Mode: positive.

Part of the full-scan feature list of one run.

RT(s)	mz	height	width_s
1015	850.269	1.1e2	6
1015	560.518	1.0e2	12
1015	648.646	9.4e1	14
1015	437.378	8.9e1	10
1015	408.366	7.1e1	12
1015	422.377	6.8e1	6
1015	674.503	5.9e1	6
1015	444.359	4.8e1	4
1015	425.225	4.1e1	4
1015	921.724	3.8e1	5
1016	517.434	1.1e2	5
1016	102.092	6.4e1	8
1016	688.528	5.5e1	6
1016	550.190	1.0e2	5
1016	443.338	7.8e1	3
1016	716.560	6.1e1	13
1016	623.637	4.9e1	5
1016	291.258	4.2e1	8
1017	634.630	1.1e2	18
1017	635.598	8.4e1	4
1017	657.540	7.6e1	8
1017	1073.332	6.2e1	7
1017	760.594	4.1e1	4
1017	680.720	3.8e1	4
1017	550.184	9.0e1	4
1017	544.479	8.1e1	4
1017	551.186	5.9e1	3
1017	354.291	5.7e1	3
1017	707.528	5.6e1	6
1017	519.147	5.5e1	6
1017	500.409	4.3e1	4
1017	382.339	4.3e1	5
1017	678.696	4.2e1	3
1018	523.497	1.0e2	9
1018	642.563	9.6e1	4
1018	569.487	8.6e1	3
1018	650.658	8.4e1	19
1018	609.614	6.9e1	6
1018	553.459	5.1e1	4
1018	352.310	4.4e1	16
1018	568.494	1.1e2	7
1018	371.303	9.0e1	4
1018	670.583	8.9e1	7
1018	425.375	7.1e1	2
1018	422.372	6.6e1	4
1018	1072.342	6.3e1	3
1018	687.561	4.8e1	4
1018	359.244	4.1e1	6
1018	229.146	3.0e1	14
1019	585.481	1.2e2	6
1019	519.469	9.3e1	6
1019	505.448	9.0e1	5
1019	537.522	8.6e1	3
1019	688.673	6.9e1	4
1019	703.557	6.2e1	3
1019	217.110	6.2e1	8
1019	593.597	5.8e1	5
1019	412.380	4.1e1	4
1019	833.652	3.2e1	5
1019	617.523	1.0e2	4
1019	530.459	9.2e1	6
1019	790.477	6.5e1	3
1019	705.540	6.2e1	13
1019	421.350	5.0e1	7
1020	789.485	9.4e1	4
1020	540.551	9.0e1	5
1020	313.239	6.7e1	14
1020	488.415	6.5e1	6
1020	811.488	6.5e1	4
1020	539.436	5.8e1	9
1020	509.480	8.9e1	14
1020	1075.327	4.3e1	12
1020	752.538	3.5e1	6
1021	511.495	6.6e1	6
1021	920.716	5.6e1	11
1021	369.316	5.4e1	7
1021	716.243	9.7e1	4
1021	583.499	9.2e1	6
1021	526.539	8.1e1	16
1021	697.615	6.6e1	4
1021	567.581	6.3e1	7
1021	402.299	5.4e1	11
1021	420.356	4.2e1	3
1022	568.590	8.2e1	6
1022	567.469	7.8e1	14
1022	661.514	5.2e1	6
1022	547.487	1.0e2	7
1022	423.366	1.0e2	5
1022	450.403	9.4e1	46
1022	611.526	8.8e1	5
1022	525.518	8.1e1	8
1022	669.568	7.0e1	17
1022	422.377	5.7e1	3
1022	921.728	4.8e1	5
1022	663.661	4.7e1	4
1022	555.571	3.8e1	8
1023	499.413	1.1e2	8
1023	518.463	1.0e2	9
1023	532.482	9.6e1	10
1023	501.421	9.3e1	5
1023	540.447	8.9e1	3
1023	392.308	8.2e1	16
1023	437.386	8.1e1	5
1023	617.486	8.0e1	5
1023	790.605	7.6e1	16
1023	553.555	6.9e1	14
1023	539.538	6.5e1	4
1023	457.355	6.1e1	21
1023	583.610	5.1e1	8
1023	748.606	4.8e1	5
1023	731.574	4.6e1	6
1023	758.607	4.3e1	5
1023	412.388	3.9e1	4
1023	557.460	1.2e2	7
1023	684.593	9.7e1	8
1023	471.382	8.2e1	10
1023	512.520	8.2e1	21
1023	419.336	7.7e1	4
1023	488.404	7.7e1	4
1023	226.185	7.3e1	3
1023	668.600	7.1e1	5
1023	745.598	7.1e1	6
1023	747.578	6.5e1	5
1023	352.319	6.1e1	4
1023	514.434	6.1e1	4
1023	565.459	6.0e1	10
1023	417.324	5.9e1	4
1023	633.614	5.8e1	6
1023	717.568	5.8e1	6
1023	498.511	5.0e1	8
1023	802.632	3.8e1	8
1023	774.622	3.3e1	5
1024	449.385	1.1e2	27
1024	610.633	9.4e1	7
1024	475.396	9.1e1	7
1024	406.340	8.4e1	7
1024	644.614	8.4e1	10
1024	788.623	7.0e1	11
1024	511.404	6.4e1	13
1024	383.341	6.3e1	5
1024	431.336	6.0e1	7
1024	690.693	5.7e1	10
1024	569.587	5.1e1	10
1024	291.253	4.8e1	7
1024	543.449	1.2e2	3
1024	506.469	1.1e2	4
1024	616.478	1.1e2	10
1024	554.566	1.1e2	41
1024	451.400	1.0e2	25
1024	569.475	1.0e2	10
1024	479.433	9.6e1	13
1024	703.564	8.8e1	9
1024	436.388	7.7e1	34
1024	511.506	7.4e1	5
1024	426.401	5.1e1	4
1024	772.619	4.8e1	6
1024	193.162	4.7e1	4
1024	251.189	4.4e1	8
1024	103.961	3.2e1	4
1025	521.480	1.2e2	19
1025	530.453	1.1e2	14
1025	541.453	1.1e2	26
1025	312.331	1.0e2	4
1025	597.516	1.0e2	5
1025	746.583	8.8e1	7
1025	579.557	8.6e1	4
1025	407.342	7.4e1	5
1025	448.374	7.4e1	8
1025	641.544	7.2e1	6
1025	663.648	6.4e1	4
1025	704.699	5.4e1	5
1025	716.711	4.7e1	22
1025	731.594	4.6e1	7
1025	832.647	3.7e1	6
1025	389.290	3.3e1	5
1025	545.478	1.2e2	23
1025	467.436	8.9e1	5
1025	394.344	8.7e1	33
1025	744.592	8.6e1	23
1025	502.423	8.0e1	8
1025	667.553	7.1e1	3
1025	658.634	6.9e1	6
1025	403.306	6.9e1	20
1025	649.649	6.6e1	4
1025	920.728	6.2e1	9
1025	409.364	5.1e1	5
1025	367.320	4.9e1	5
1025	481.341	4.4e1	4
1025	413.380	4.2e1	3
1026	492.443	1.1e2	10
1026	596.619	1.1e2	17
1026	501.412	8.9e1	7
1026	657.550	8.6e1	8
1026	596.523	7.8e1	3
1026	453.414	7.6e1	10
1026	639.548	6.9e1	4
1026	381.332	6.9e1	5
1026	448.387	6.0e1	21
1026	402.295	4.9e1	5
1026	182.194	4.6e1	40
1026	379.310	1.2e2	19
1026	533.485	1.1e2	11
1026	490.429	9.9e1	10
1026	672.543	8.2e1	14
1026	674.657	7.7e1	9
1026	701.588	7.6e1	10
1026	663.497	7.5e1	7
1026	575.536	7.4e1	13
1026	716.571	6.8e1	5
1026	474.401	6.5e1	9
1026	395.346	6.3e1	13
1026	706.729	4.8e1	6
1026	229.141	3.7e1	4
1026	584.619	3.6e1	6
1026	624.209	3.3e1	5
1027	560.516	1.1e2	5
1027	636.643	1.0e2	3
1027	425.382	7.8e1	7
1027	462.404	7.4e1	9
1027	581.486	6.9e1	6
1027	421.358	6.8e1	7
1027	102.093	6.6e1	10
1027	727.621	5.5e1	5
1027	412.384	5.1e1	7
1027	791.605	5.0e1	10
1027	653.679	4.1e1	12
1027	427.392	3.9e1	4
1027	545.481	1.2e2	4
1027	519.463	1.1e2	6
1027	624.643	8.6e1	7
1027	644.623	8.4e1	6
1027	655.561	7.4e1	5
1027	594.498	6.4e1	4
1027	730.572	5.4e1	2
1027	661.507	4.8e1	3
1027	472.386	4.6e1	5
1027	556.581	4.0e1	9
1027	484.498	3.9e1	8
1028	523.500	1.1e2	4
1028	506.457	1.0e2	2
1028	610.623	1.0e2	5
1028	504.447	9.7e1	14
1028	380.334	9.5e1	7
1028	464.414	8.8e1	12
1028	467.429	8.7e1	3
1028	664.687	7.7e1	8
1028	381.324	7.3e1	20
1028	713.600	7.1e1	6
1028	457.349	6.1e1	7
1028	458.369	5.4e1	4
1028	470.365	5.3e1	5
1028	745.586	4.8e1	5
1028	591.416	4.4e1	5
1028	772.608	3.7e1	3
1028	702.231	3.4e1	4
1028	447.358	1.1e2	4
1028	477.419	1.0e2	9
1028	466.421	1.0e2	7
1028	423.363	9.5e1	5
1028	429.322	8.6e1	20
1028	497.479	7.8e1	5
1028	422.372	7.8e1	23
1028	498.500	7.2e1	9
1028	469.437	7.2e1	3
1028	486.398	6.7e1	8
1028	688.684	5.9e1	9
1028	680.706	4.8e1	5
1028	687.556	4.8e1	5
1028	542.574	3.3e1	7
1029	461.378	1.0e2	5
1029	558.489	9.7e1	3
1029	617.497	9.2e1	3
1029	425.376	8.7e1	14
1029	405.321	7.4e1	6
1029	368.318	6.4e1	15
1029	697.596	5.9e1	8
1029	444.351	5.4e1	7
1029	760.587	5.3e1	10
1029	251.191	3.9e1	6
1030	569.481	1.0e2	8
1030	397.346	8.7e1	16
1030	394.350	8.1e1	6
1030	408.366	7.4e1	5
1030	652.673	6.9e1	5
1030	666.700	5.0e1	9
1030	505.450	1.2e2	4
1030	585.490	1.2e2	9
1030	559.486	1.2e2	6
1030	662.658	1.1e2	10
1030	459.352	1.1e2	4
1030	481.444	1.0e2	14
1030	415.309	9.4e1	14
1030	477.414	9.1e1	6
1030	598.521	8.9e1	3
1030	399.313	8.6e1	15
1030	565.551	8.5e1	8
1030	688.549	8.0e1	3
1030	322.300	5.6e1	4
1030	363.304	3.6e1	3
1031	630.606	1.0e2	8
1031	544.475	9.7e1	26
1031	591.567	8.3e1	4
1031	313.238	7.5e1	9
1031	385.296	6.9e1	3
1031	426.406	6.2e1	4
1031	583.598	5.6e1	4
1031	367.319	5.5e1	18
1031	693.506	4.7e1	6
1031	729.605	4.6e1	7
1031	719.562	4.0e1	2
1031	568.488	1.1e2	7
1031	549.513	1.1e2	6
1031	479.435	1.1e2	34
1031	478.430	9.8e1	13
1031	461.388	9.6e1	7
1031	627.527	9.0e1	6
1031	651.685	4.7e1	5
1031	748.572	4.5e1	7
1031	733.558	4.4e1	4
1032	473.373	1.1e2	17
1032	475.401	1.0e2	5
1032	670.604	9.6e1	7
1032	660.649	9.4e1	3
1032	609.529	9.0e1	5
1032	540.452	8.7e1	5
1032	627.537	8.4e1	5
1032	726.645	7.3e1	3
1032	146.986	6.3e1	6
1032	514.427	6.2e1	4
1032	653.548	5.9e1	7
1032	704.707	5.7e1	9
1032	569.596	4.8e1	8
1032	352.308	4.5e1	10
1032	663.674	4.2e1	7
1032	427.402	4.2e1	3
1032	327.257	3.4e1	9
1032	380.329	9.6e1	7
1032	613.527	8.7e1	5
1032	448.382	6.8e1	3
1032	486.403	6.3e1	8
1032	621.434	4.0e1	4
1033	451.401	1.0e2	11
1033	540.554	7.8e1	8
1033	471.374	7.3e1	8
1033	354.291	5.7e1	5
1033	433.361	5.5e1	6
1033	377.319	5.3e1	7
1033	437.383	1.0e2	20
1033	463.405	8.5e1	5
1033	476.414	7.9e1	14
1033	497.485	7.5e1	14
1033	652.673	6.9e1	4
1033	611.516	6.8e1	3
1033	638.548	6.8e1	5
1033	609.621	6.8e1	6
1033	668.596	6.2e1	6
1033	383.334	5.8e1	11
1033	434.372	5.0e1	11
1033	795.561	4.8e1	6
1033	662.505	3.3e1	6
1034	463.401	1.1e2	13
1034	593.582	1.0e2	8
1034	423.355	1.0e2	7
1034	558.485	9.9e1	7
1034	549.506	9.6e1	2
1034	598.529	9.6e1	12
1034	640.577	9.6e1	4
1034	518.457	9.2e1	3
1034	525.516	9.0e1	12
1034	657.554	8.6e1	3
1034	420.334	7.6e1	4
1034	703.554	7.6e1	9
1034	291.255	5.2e1	11
1034	718.732	4.2e1	17
1034	515.426	1.0e2	31
1034	461.384	9.9e1	7
1034	716.568	7.6e1	7
1034	470.463	5.8e1	5
1035	555.462	8.2e1	21
1035	685.586	8.1e1	3
1035	567.570	7.8e1	10
1035	575.446	7.7e1	4
1035	638.661	7.6e1	3
1035	462.396	6.3e1	9
1035	689.550	6.1e1	6
1035	647.635	5.4e1	9
1035	611.188	4.7e1	3
1035	443.341	1.1e2	49
1035	521.487	1.1e2	8
1035	615.501	1.1e2	4
1035	585.499	1.1e2	12
1035	584.495	1.1e2	7
1035	678.682	7.6e1	4
1035	697.587	6.4e1	3
1035	368.311	6.0e1	5
1035	690.701	5.8e1	7
1035	667.549	5.5e1	4
1035	597.626	5.0e1	14
1035	505.313	3.8e1	5
1035	418.334	3.6e1	6
